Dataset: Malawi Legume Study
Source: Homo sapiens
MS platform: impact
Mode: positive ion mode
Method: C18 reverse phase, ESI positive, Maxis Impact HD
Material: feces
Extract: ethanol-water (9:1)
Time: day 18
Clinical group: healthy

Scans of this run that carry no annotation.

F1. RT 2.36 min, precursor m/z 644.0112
173.1362 [2%], 210.9274 [3%], 215.1448 [5%], 393.9657 [6%], 602.0229 [17%], 641.0038 [24%], 641.2501 [3%], 641.5058 [14%], 641.9982 [5%], 644.0110 [100%]

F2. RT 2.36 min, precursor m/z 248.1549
112.1171 [12%], 113.0733 [11%], 119.0584 [10%], 129.1443 [11%], 155.1227 [25%], 225.0944 [100%], 226.0938 [9%], 229.2023 [51%], 230.2036 [13%], 248.1531 [69%]

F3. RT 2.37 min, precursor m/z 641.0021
215.1433 [11%], 246.9201 [7%], 518.0110 [16%], 539.9993 [8%], 552.7335 [7%], 562.0021 [8%], 582.0154 [23%], 602.0233 [55%], 603.0258 [12%], 641.0024 [100%]

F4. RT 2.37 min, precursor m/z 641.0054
214.1256 [6%], 215.1414 [11%], 216.1458 [6%], 287.9521 [6%], 427.2177 [6%], 476.9807 [6%], 562.0145 [11%], 602.0250 [45%], 603.0445 [7%], 641.0039 [100%]

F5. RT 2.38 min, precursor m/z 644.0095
254.9266 [4%], 477.9901 [4%], 582.0205 [4%], 602.0237 [22%], 617.9527 [4%], 637.9792 [3%], 640.9996 [33%], 641.5042 [10%], 642.0013 [3%], 644.0142 [100%]

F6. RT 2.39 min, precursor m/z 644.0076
206.9719 [4%], 311.9446 [3%], 542.0043 [9%], 582.0136 [7%], 602.0238 [43%], 637.9652 [4%], 641.0004 [46%], 641.5017 [4%], 642.0027 [9%], 644.0117 [100%]

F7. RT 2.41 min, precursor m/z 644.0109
332.9471 [3%], 540.0040 [3%], 549.5621 [3%], 602.0250 [19%], 618.9124 [3%], 639.5662 [3%], 641.0068 [30%], 641.5013 [7%], 641.9562 [4%], 644.0104 [100%]

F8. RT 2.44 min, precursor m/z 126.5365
84.9655 [100%], 102.9767 [7%], 115.0307 [12%]

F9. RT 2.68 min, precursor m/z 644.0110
287.9554 [7%], 393.9692 [6%], 602.0214 [31%], 617.9594 [11%], 622.0226 [7%], 631.0103 [7%], 637.9916 [6%], 641.0070 [45%], 641.5113 [22%], 644.0106 [100%]

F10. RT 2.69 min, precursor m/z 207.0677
84.9669 [6%], 119.0541 [12%], 144.0022 [9%], 147.0503 [24%], 148.0599 [10%], 150.0293 [6%], 168.0555 [7%], 175.0436 [27%], 181.0425 [6%], 207.0664 [100%]

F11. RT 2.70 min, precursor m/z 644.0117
203.1372 [4%], 411.2062 [4%], 518.0064 [5%], 582.0154 [4%], 602.0200 [23%], 602.0863 [4%], 641.0042 [27%], 641.5018 [7%], 642.0090 [4%], 644.0071 [100%]

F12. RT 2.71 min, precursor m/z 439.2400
119.0525 [15%], 147.0480 [100%], 204.1014 [29%], 206.1221 [46%], 277.1967 [12%], 292.2048 [37%], 294.2148 [28%], 295.2234 [11%], 423.2343 [14%], 439.2443 [27%]

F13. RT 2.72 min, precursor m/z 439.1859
147.0480 [81%], 155.1224 [11%], 201.0610 [22%], 204.1041 [80%], 206.1210 [33%], 275.1808 [11%], 292.2025 [50%], 294.2115 [11%], 323.0889 [17%], 439.1820 [100%]

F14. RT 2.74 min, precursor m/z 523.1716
177.0589 [100%], 178.0580 [16%], 213.1304 [10%], 250.1288 [12%], 267.1688 [41%], 287.9995 [10%], 322.8900 [10%], 327.1153 [15%], 376.1031 [10%], 443.2180 [52%]

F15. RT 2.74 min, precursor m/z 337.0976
166.0642 [74%], 213.8077 [100%], 236.9940 [82%], 258.9646 [79%], 269.0289 [74%], 297.8885 [94%], 313.2148 [79%], 318.6761 [100%], 330.1575 [85%], 335.1870 [91%]

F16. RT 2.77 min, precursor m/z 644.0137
245.9465 [5%], 297.9897 [6%], 456.2843 [5%], 514.2734 [5%], 562.0200 [5%], 602.0186 [29%], 641.0018 [32%], 641.5159 [6%], 642.3766 [6%], 644.0113 [100%]

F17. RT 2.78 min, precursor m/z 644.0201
197.1345 [7%], 325.1940 [9%], 540.0035 [11%], 602.0170 [23%], 622.0226 [8%], 637.9709 [8%], 641.0031 [33%], 641.5168 [14%], 642.3768 [17%], 644.0115 [100%]

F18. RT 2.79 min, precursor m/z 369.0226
182.9774 [61%], 186.9638 [62%], 247.9345 [100%], 307.9263 [61%], 344.0976 [59%], 345.0193 [86%], 348.0162 [82%], 349.0041 [79%], 349.3497 [70%], 367.2837 [66%]

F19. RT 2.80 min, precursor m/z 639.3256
140.0713 [41%], 171.9667 [53%], 224.1441 [43%], 226.0379 [39%], 376.2272 [40%], 552.6345 [58%], 585.2919 [54%], 589.5555 [58%], 602.0245 [100%], 625.3560 [50%]

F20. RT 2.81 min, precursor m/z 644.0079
244.9246 [3%], 310.9568 [3%], 435.9815 [3%], 602.0173 [22%], 640.9974 [38%], 641.4922 [7%], 642.0117 [9%], 642.3856 [6%], 642.4195 [5%], 644.0059 [100%]

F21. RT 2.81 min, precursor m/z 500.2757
137.0638 [21%], 145.0330 [42%], 177.0563 [62%], 236.1281 [25%], 307.2019 [9%], 324.2334 [46%], 325.2119 [9%], 498.2731 [10%], 498.7025 [11%], 500.2812 [100%]

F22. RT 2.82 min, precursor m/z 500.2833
86.1044 [18%], 137.0641 [18%], 145.0322 [53%], 177.0557 [100%], 202.0645 [20%], 236.1288 [79%], 253.1586 [30%], 324.2247 [47%], 460.1147 [25%], 498.2598 [36%]

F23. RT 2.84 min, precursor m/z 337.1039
108.0956 [8%], 110.0663 [10%], 203.0300 [9%], 208.9490 [8%], 231.0682 [12%], 233.1654 [17%], 256.0270 [11%], 264.0298 [9%], 304.0739 [8%], 337.1015 [100%]

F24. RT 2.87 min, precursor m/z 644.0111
373.9661 [2%], 541.9962 [3%], 602.0228 [19%], 619.9669 [2%], 622.0004 [3%], 641.0042 [17%], 641.4400 [3%], 641.5116 [13%], 642.0026 [8%], 644.0118 [100%]

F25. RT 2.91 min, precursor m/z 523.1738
137.0621 [12%], 145.0321 [28%], 177.0581 [100%], 248.1301 [11%], 259.0807 [9%], 267.1793 [30%], 345.1158 [18%], 443.2141 [30%], 444.2433 [8%], 523.1676 [79%]

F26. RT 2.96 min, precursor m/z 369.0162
247.9301 [100%], 268.9880 [76%], 284.7166 [93%], 287.9411 [80%], 297.9908 [96%], 329.6849 [84%], 338.9861 [82%], 348.9973 [87%], 359.2480 [91%], 367.2762 [89%]

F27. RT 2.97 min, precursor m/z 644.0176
415.9658 [4%], 435.9848 [3%], 446.1104 [3%], 525.6415 [3%], 602.0195 [8%], 603.0110 [3%], 641.0035 [42%], 641.1812 [4%], 641.5109 [15%], 644.0083 [100%]

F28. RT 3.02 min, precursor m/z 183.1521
97.9736 [17%], 97.9995 [11%], 113.9688 [9%], 136.9533 [10%], 141.9620 [13%], 156.1423 [100%], 157.1419 [10%], 159.9780 [9%], 161.1013 [11%], 183.1529 [82%]

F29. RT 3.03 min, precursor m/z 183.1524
97.9750 [20%], 100.0817 [7%], 113.9681 [13%], 141.9951 [7%], 156.1020 [7%], 156.1425 [100%], 157.1438 [15%], 159.9713 [9%], 179.1103 [9%], 183.1519 [79%]

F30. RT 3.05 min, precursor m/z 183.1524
110.0790 [7%], 113.9676 [19%], 116.0386 [8%], 131.9786 [6%], 141.9557 [6%], 155.9887 [8%], 156.1423 [100%], 159.9746 [20%], 160.9824 [9%], 183.1548 [48%]

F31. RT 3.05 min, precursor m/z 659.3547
147.0870 [13%], 229.1566 [10%], 291.0984 [10%], 371.9676 [10%], 378.2346 [11%], 513.2292 [10%], 569.6710 [17%], 602.0339 [30%], 641.0007 [51%], 659.3561 [100%]

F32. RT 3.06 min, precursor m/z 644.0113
116.0833 [4%], 127.0390 [3%], 411.7341 [4%], 582.0250 [6%], 602.0281 [14%], 603.0269 [6%], 604.0277 [3%], 641.0049 [22%], 641.5034 [6%], 644.0114 [100%]

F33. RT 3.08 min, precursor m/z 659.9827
147.0828 [25%], 159.0784 [31%], 226.1571 [36%], 229.1560 [61%], 246.1089 [28%], 493.2864 [20%], 641.0015 [100%], 641.5019 [34%], 650.0060 [20%], 659.9882 [50%]

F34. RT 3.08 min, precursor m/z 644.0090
254.9285 [5%], 414.0018 [4%], 518.0015 [5%], 562.0102 [6%], 602.0221 [14%], 627.3612 [5%], 641.0038 [40%], 641.5042 [8%], 642.0071 [7%], 644.0110 [100%]

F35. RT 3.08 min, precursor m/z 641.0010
251.1068 [14%], 290.9246 [15%], 321.1669 [14%], 331.0812 [24%], 455.9869 [18%], 540.0184 [19%], 602.0311 [56%], 622.0294 [14%], 639.3104 [28%], 641.0073 [100%]

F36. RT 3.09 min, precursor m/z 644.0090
393.9665 [3%], 517.9995 [4%], 597.9637 [3%], 602.0157 [13%], 603.0283 [6%], 631.0056 [3%], 641.0054 [24%], 641.3504 [3%], 641.5019 [9%], 644.0120 [100%]

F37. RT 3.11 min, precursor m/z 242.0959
110.0766 [10%], 114.9522 [9%], 137.0638 [34%], 160.9957 [12%], 179.0049 [31%], 197.0174 [10%], 214.0722 [13%], 221.0950 [9%], 226.0535 [10%], 242.0980 [100%]

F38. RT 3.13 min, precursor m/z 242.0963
99.0476 [10%], 137.0646 [16%], 145.0374 [10%], 156.0837 [17%], 158.9370 [11%], 164.9944 [10%], 178.9956 [13%], 183.0761 [13%], 223.0796 [11%], 242.0949 [100%]

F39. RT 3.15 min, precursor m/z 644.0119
393.3447 [2%], 539.9985 [3%], 582.0053 [3%], 602.0239 [13%], 607.4796 [3%], 637.9739 [2%], 641.0059 [25%], 641.5027 [14%], 642.3372 [2%], 644.0123 [100%]

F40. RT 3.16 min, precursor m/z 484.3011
155.1129 [8%], 164.0659 [8%], 173.0134 [11%], 237.0957 [9%], 269.1953 [7%], 438.3174 [7%], 445.7239 [11%], 478.7915 [9%], 482.2827 [11%], 484.3005 [100%]

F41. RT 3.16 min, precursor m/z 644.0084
518.0001 [3%], 540.0069 [3%], 602.0201 [17%], 641.0016 [40%], 641.2679 [3%], 641.4150 [3%], 641.5052 [16%], 642.0167 [5%], 642.2586 [3%], 644.0089 [100%]

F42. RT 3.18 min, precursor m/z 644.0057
309.0033 [4%], 328.2223 [4%], 491.7108 [4%], 595.7794 [4%], 602.0211 [20%], 603.0262 [4%], 640.9973 [29%], 641.5086 [7%], 642.0021 [5%], 644.0120 [100%]

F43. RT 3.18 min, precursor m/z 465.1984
136.0680 [63%], 197.1401 [69%], 229.9132 [65%], 245.1717 [67%], 251.1756 [65%], 301.1596 [73%], 339.2415 [67%], 341.0787 [73%], 420.8535 [88%], 463.2627 [100%]

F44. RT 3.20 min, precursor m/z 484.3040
259.1130 [8%], 314.9591 [7%], 336.2297 [9%], 337.1982 [7%], 391.6742 [11%], 420.2802 [7%], 438.2655 [7%], 438.2981 [12%], 464.3536 [7%], 484.2986 [100%]

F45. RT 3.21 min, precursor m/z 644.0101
212.9431 [2%], 518.0057 [2%], 540.0081 [2%], 582.0495 [2%], 602.0219 [15%], 603.0433 [2%], 641.0054 [27%], 641.5017 [6%], 641.8202 [3%], 644.0122 [100%]

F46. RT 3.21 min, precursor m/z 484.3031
112.0909 [5%], 157.0806 [4%], 188.1221 [4%], 215.1485 [5%], 288.8701 [4%], 430.2365 [4%], 438.3022 [11%], 455.9814 [5%], 462.6951 [5%], 484.3013 [100%]

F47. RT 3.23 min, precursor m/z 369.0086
233.9743 [65%], 247.9366 [100%], 248.0608 [78%], 269.9387 [78%], 316.9461 [88%], 337.9783 [86%], 348.7335 [69%], 352.2107 [73%], 356.0986 [65%], 360.2387 [65%]

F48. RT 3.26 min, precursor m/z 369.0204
212.9218 [50%], 229.9262 [68%], 245.9366 [44%], 247.9290 [100%], 313.9381 [58%], 329.1618 [43%], 339.2110 [47%], 340.0058 [45%], 349.0066 [91%], 350.0058 [48%]

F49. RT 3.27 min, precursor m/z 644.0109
147.0513 [5%], 215.1426 [6%], 562.0070 [5%], 582.0229 [5%], 602.0218 [10%], 641.0016 [39%], 641.5007 [17%], 642.0052 [9%], 642.2773 [6%], 644.0127 [100%]

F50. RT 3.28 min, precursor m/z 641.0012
239.0190 [11%], 290.0042 [11%], 430.0919 [11%], 447.6590 [14%], 462.0367 [11%], 518.0108 [12%], 520.0030 [12%], 582.0206 [15%], 602.0223 [48%], 641.0056 [100%]

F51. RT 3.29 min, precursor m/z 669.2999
177.0590 [19%], 181.0923 [12%], 209.0808 [23%], 443.2172 [22%], 552.7767 [11%], 621.9420 [11%], 622.0306 [100%], 623.0154 [11%], 641.0143 [12%], 667.0045 [22%]

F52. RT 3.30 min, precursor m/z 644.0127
423.1458 [4%], 455.9885 [4%], 582.0170 [6%], 602.0242 [12%], 604.0341 [5%], 640.9952 [25%], 641.5055 [12%], 641.9992 [6%], 642.2865 [4%], 644.0090 [100%]

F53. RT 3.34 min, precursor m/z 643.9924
500.2090 [8%], 540.0143 [10%], 562.0244 [11%], 582.0145 [11%], 602.0215 [43%], 603.0185 [13%], 622.0294 [11%], 641.0069 [100%], 641.3889 [9%], 641.4985 [17%]

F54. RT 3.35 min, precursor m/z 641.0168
277.0693 [17%], 311.9540 [17%], 373.9607 [16%], 404.6765 [17%], 451.1600 [16%], 542.0064 [16%], 542.2501 [26%], 582.0148 [20%], 602.0235 [100%], 622.0284 [37%]

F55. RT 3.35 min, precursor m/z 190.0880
98.9762 [6%], 130.0711 [100%], 131.0719 [18%], 144.0917 [11%], 167.9802 [9%], 169.0230 [6%], 172.0794 [17%], 173.0830 [6%], 174.0840 [6%], 190.0894 [65%]

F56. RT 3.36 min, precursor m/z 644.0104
110.0745 [6%], 286.9360 [5%], 336.9548 [5%], 573.3161 [5%], 602.0179 [12%], 622.0216 [11%], 640.9984 [16%], 641.5027 [11%], 642.0215 [6%], 644.0103 [100%]

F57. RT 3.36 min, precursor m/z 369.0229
165.1714 [54%], 169.1126 [51%], 207.9910 [57%], 246.9191 [100%], 247.9421 [53%], 309.9610 [50%], 311.9478 [56%], 347.9938 [60%], 348.9979 [58%], 349.2237 [50%]

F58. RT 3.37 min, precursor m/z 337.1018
93.0768 [65%], 110.1112 [81%], 122.0338 [76%], 124.0390 [59%], 161.1103 [62%], 189.1294 [87%], 196.0219 [76%], 253.0668 [59%], 292.2050 [100%], 300.0298 [70%]

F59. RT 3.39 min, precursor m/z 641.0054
223.1618 [15%], 254.9405 [14%], 371.9586 [19%], 455.9872 [17%], 582.0147 [25%], 584.1872 [17%], 589.8743 [17%], 602.0157 [54%], 622.0401 [15%], 640.9967 [100%]

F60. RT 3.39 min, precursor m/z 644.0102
326.0986 [4%], 540.0192 [6%], 541.2519 [4%], 582.0199 [11%], 602.0259 [21%], 603.0289 [4%], 637.9658 [5%], 641.0009 [36%], 641.5119 [8%], 644.0098 [100%]

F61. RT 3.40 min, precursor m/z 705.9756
204.0922 [18%], 226.9647 [9%], 260.0640 [8%], 281.1617 [10%], 305.1149 [8%], 346.9965 [8%], 442.1231 [8%], 640.9893 [10%], 644.0099 [100%], 645.0082 [18%]

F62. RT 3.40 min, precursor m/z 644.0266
336.9533 [9%], 486.2603 [13%], 602.0171 [30%], 603.0242 [12%], 622.0403 [12%], 641.0066 [100%], 641.5070 [28%], 641.6741 [11%], 642.0013 [27%], 642.1602 [11%]

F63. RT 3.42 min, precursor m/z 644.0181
290.9275 [4%], 357.1401 [3%], 518.0009 [4%], 601.9543 [5%], 602.0234 [18%], 641.0068 [26%], 641.0972 [3%], 641.4822 [4%], 641.5309 [7%], 644.0115 [100%]

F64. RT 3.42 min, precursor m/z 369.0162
109.0744 [48%], 245.9350 [53%], 247.9341 [100%], 248.9088 [52%], 251.9650 [57%], 269.9283 [53%], 288.9362 [57%], 327.0653 [49%], 329.9547 [45%], 348.9992 [67%]

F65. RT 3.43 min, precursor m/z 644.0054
215.1389 [5%], 246.0781 [4%], 288.9330 [4%], 517.9988 [3%], 602.0224 [14%], 641.0056 [43%], 641.5207 [7%], 641.9979 [5%], 642.3676 [3%], 644.0090 [100%]

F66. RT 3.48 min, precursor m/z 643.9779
173.1284 [21%], 383.1905 [24%], 405.9430 [21%], 537.3585 [22%], 562.0203 [22%], 564.1262 [21%], 602.0332 [79%], 637.9707 [35%], 641.0049 [100%], 641.5052 [46%]

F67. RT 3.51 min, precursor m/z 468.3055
111.0614 [13%], 147.0534 [8%], 156.0792 [10%], 211.1327 [8%], 280.2008 [10%], 343.1766 [17%], 344.1607 [7%], 419.6547 [8%], 466.2956 [17%], 468.3063 [100%]

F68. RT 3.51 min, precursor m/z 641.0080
120.0841 [22%], 229.1564 [14%], 435.9851 [16%], 498.0010 [14%], 542.0076 [20%], 602.0253 [78%], 603.0263 [13%], 604.0470 [14%], 617.9715 [16%], 641.0045 [100%]

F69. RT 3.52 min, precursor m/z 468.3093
149.0155 [7%], 157.0542 [7%], 270.1200 [6%], 282.1882 [10%], 295.6821 [9%], 314.0206 [8%], 374.0476 [7%], 384.0890 [8%], 466.2875 [13%], 468.3055 [100%]

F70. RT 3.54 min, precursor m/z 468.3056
156.0805 [12%], 209.1243 [5%], 227.1846 [5%], 378.1201 [5%], 422.2955 [5%], 423.0219 [5%], 453.8993 [5%], 466.2377 [6%], 466.2981 [18%], 468.3067 [100%]

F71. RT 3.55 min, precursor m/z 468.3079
110.0778 [24%], 156.0832 [28%], 222.0843 [6%], 341.2443 [8%], 422.3027 [14%], 422.3446 [6%], 422.4713 [7%], 465.1537 [7%], 466.3069 [10%], 468.3059 [100%]

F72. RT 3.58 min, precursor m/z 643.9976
235.7937 [10%], 410.2132 [13%], 517.9984 [14%], 576.1077 [11%], 582.0142 [19%], 602.0192 [38%], 622.0388 [12%], 641.0002 [100%], 641.3723 [12%], 641.5030 [33%]

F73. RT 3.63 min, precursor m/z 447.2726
146.0430 [9%], 151.1160 [8%], 164.1163 [6%], 257.1186 [7%], 293.1566 [7%], 366.1230 [7%], 409.1386 [8%], 433.2376 [7%], 445.3214 [9%], 447.2722 [100%]

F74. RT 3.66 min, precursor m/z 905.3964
293.1463 [11%], 325.1062 [14%], 335.1018 [9%], 345.0703 [10%], 369.1176 [9%], 376.1400 [9%], 622.0420 [13%], 640.3129 [9%], 767.3385 [9%], 905.4017 [100%]

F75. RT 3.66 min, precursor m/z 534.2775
393.2105 [20%], 411.2226 [46%], 412.2302 [27%], 429.2354 [65%], 447.2464 [46%], 448.2481 [16%], 465.2494 [48%], 483.2636 [57%], 511.2602 [100%], 512.2723 [40%]

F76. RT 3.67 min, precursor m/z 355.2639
84.9651 [12%], 95.0898 [12%], 157.1053 [10%], 159.1215 [11%], 163.0383 [9%], 172.1358 [9%], 177.1244 [9%], 245.1532 [11%], 353.2520 [32%], 355.2671 [100%]

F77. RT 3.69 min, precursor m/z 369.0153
171.1189 [25%], 206.9539 [28%], 243.9385 [28%], 247.9360 [100%], 265.9521 [30%], 287.9851 [25%], 331.9593 [26%], 348.0149 [41%], 348.7728 [25%], 349.0127 [47%]

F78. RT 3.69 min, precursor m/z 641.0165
218.8923 [40%], 250.9611 [39%], 260.1634 [53%], 290.9399 [40%], 460.0894 [46%], 503.2380 [41%], 583.8270 [45%], 602.0115 [100%], 622.0373 [45%], 638.9795 [39%]

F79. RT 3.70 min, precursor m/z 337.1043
146.1046 [8%], 154.0297 [12%], 181.1526 [7%], 193.0185 [6%], 199.1087 [7%], 255.1257 [8%], 288.0614 [8%], 328.1720 [8%], 335.2030 [7%], 337.1043 [100%]

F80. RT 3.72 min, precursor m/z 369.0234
96.1003 [59%], 133.0931 [61%], 183.9563 [54%], 243.9391 [72%], 247.9352 [77%], 274.9305 [57%], 349.0021 [82%], 350.0154 [89%], 357.9966 [100%], 367.1613 [62%]

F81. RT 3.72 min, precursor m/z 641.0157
147.0486 [32%], 328.9734 [35%], 494.9984 [48%], 502.2312 [68%], 518.0417 [34%], 540.0048 [50%], 581.9872 [49%], 601.2453 [33%], 602.0309 [100%], 622.0372 [37%]

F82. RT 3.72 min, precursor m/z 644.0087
252.1649 [4%], 485.5826 [4%], 538.0016 [7%], 567.3395 [4%], 602.0274 [23%], 603.0331 [5%], 619.1371 [4%], 640.9979 [19%], 641.4922 [7%], 644.0128 [100%]

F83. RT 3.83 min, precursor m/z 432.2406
135.1145 [10%], 240.1057 [19%], 277.2220 [11%], 293.2097 [14%], 304.1290 [26%], 314.1444 [11%], 412.2048 [10%], 414.2335 [31%], 430.2523 [17%], 432.2412 [100%]

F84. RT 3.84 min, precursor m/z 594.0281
124.0788 [11%], 164.0748 [10%], 208.1320 [8%], 309.8568 [8%], 343.1681 [100%], 344.1758 [21%], 345.1969 [11%], 496.7411 [9%], 591.3067 [32%], 592.3129 [14%]

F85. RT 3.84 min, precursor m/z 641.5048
221.0031 [21%], 331.2121 [18%], 331.9519 [18%], 456.9977 [20%], 562.0040 [18%], 582.0173 [29%], 602.0286 [100%], 604.3056 [22%], 618.6100 [17%], 641.4952 [31%]

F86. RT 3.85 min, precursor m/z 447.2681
103.0471 [4%], 253.1277 [4%], 263.1968 [4%], 269.1078 [5%], 291.1954 [24%], 389.2695 [5%], 428.1726 [4%], 440.0714 [4%], 445.2249 [5%], 447.2715 [100%]

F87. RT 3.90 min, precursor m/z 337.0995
130.1112 [70%], 189.1667 [79%], 191.0239 [67%], 205.1737 [58%], 211.0406 [79%], 253.9694 [100%], 317.0891 [58%], 325.1264 [67%], 331.2181 [81%], 333.2198 [58%]

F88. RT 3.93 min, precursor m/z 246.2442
145.0605 [7%], 145.1049 [10%], 195.0151 [6%], 212.1098 [5%], 213.0900 [7%], 224.1254 [15%], 228.2314 [11%], 233.1321 [7%], 242.1359 [18%], 246.2454 [100%]

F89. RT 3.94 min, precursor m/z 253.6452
150.0704 [20%], 151.0577 [19%], 169.0737 [28%], 184.0982 [23%], 196.0943 [19%], 215.1204 [23%], 224.1296 [100%], 225.1207 [19%], 242.1366 [74%], 250.1352 [34%]

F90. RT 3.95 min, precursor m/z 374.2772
133.1064 [3%], 145.1054 [3%], 147.1196 [4%], 159.1186 [5%], 213.1652 [7%], 247.1733 [5%], 337.2541 [5%], 355.2641 [100%], 356.2682 [27%], 374.2740 [9%]

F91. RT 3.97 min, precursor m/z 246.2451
102.8823 [11%], 124.0902 [7%], 126.1007 [7%], 159.0105 [6%], 159.0698 [6%], 224.1296 [11%], 227.1835 [12%], 228.2334 [17%], 242.1343 [8%], 246.2452 [100%]

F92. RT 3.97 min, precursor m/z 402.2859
105.0779 [10%], 121.1104 [14%], 163.1522 [16%], 180.9783 [13%], 285.2184 [10%], 337.7920 [10%], 393.2857 [10%], 400.2635 [16%], 400.3079 [12%], 402.2833 [100%]

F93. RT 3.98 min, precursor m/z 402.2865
93.0581 [15%], 115.9680 [15%], 117.9681 [14%], 137.1358 [21%], 155.1445 [31%], 199.1531 [17%], 367.0145 [15%], 368.9921 [14%], 369.0923 [14%], 402.2835 [100%]

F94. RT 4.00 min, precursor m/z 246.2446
83.0932 [4%], 106.0887 [5%], 124.0864 [5%], 149.1351 [5%], 164.0376 [5%], 202.2237 [11%], 213.1196 [5%], 223.1743 [5%], 228.2389 [7%], 246.2452 [100%]

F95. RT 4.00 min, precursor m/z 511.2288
320.0367 [7%], 362.2008 [7%], 413.2679 [100%], 414.1741 [7%], 414.2344 [8%], 414.2639 [27%], 419.5038 [10%], 431.2761 [43%], 432.2867 [22%], 505.9671 [7%]

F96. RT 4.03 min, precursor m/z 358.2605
135.1240 [7%], 137.1347 [7%], 155.1461 [10%], 160.1226 [8%], 161.1353 [8%], 275.2048 [6%], 323.1596 [9%], 326.1805 [8%], 356.2619 [33%], 358.2628 [100%]

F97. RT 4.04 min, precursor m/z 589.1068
89.0657 [17%], 133.0914 [33%], 177.1207 [24%], 343.1678 [100%], 344.1717 [23%], 352.3013 [13%], 406.2142 [13%], 422.5073 [12%], 464.2275 [23%], 558.0164 [20%]

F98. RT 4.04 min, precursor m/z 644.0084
136.0865 [6%], 175.0341 [5%], 357.6523 [6%], 396.9027 [5%], 411.2419 [5%], 530.6241 [6%], 602.0212 [16%], 622.0372 [8%], 641.0071 [20%], 644.0104 [100%]

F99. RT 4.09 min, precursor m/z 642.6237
89.0662 [52%], 102.0740 [39%], 133.0915 [78%], 166.0969 [35%], 177.1124 [38%], 221.1465 [33%], 243.1437 [29%], 602.0232 [100%], 603.0376 [34%], 640.9991 [63%]

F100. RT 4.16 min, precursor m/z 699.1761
80.0602 [22%], 89.0666 [49%], 102.0740 [23%], 124.0865 [26%], 133.0888 [100%], 177.1157 [50%], 221.1411 [42%], 243.1526 [39%], 265.1664 [20%], 643.9964 [25%]
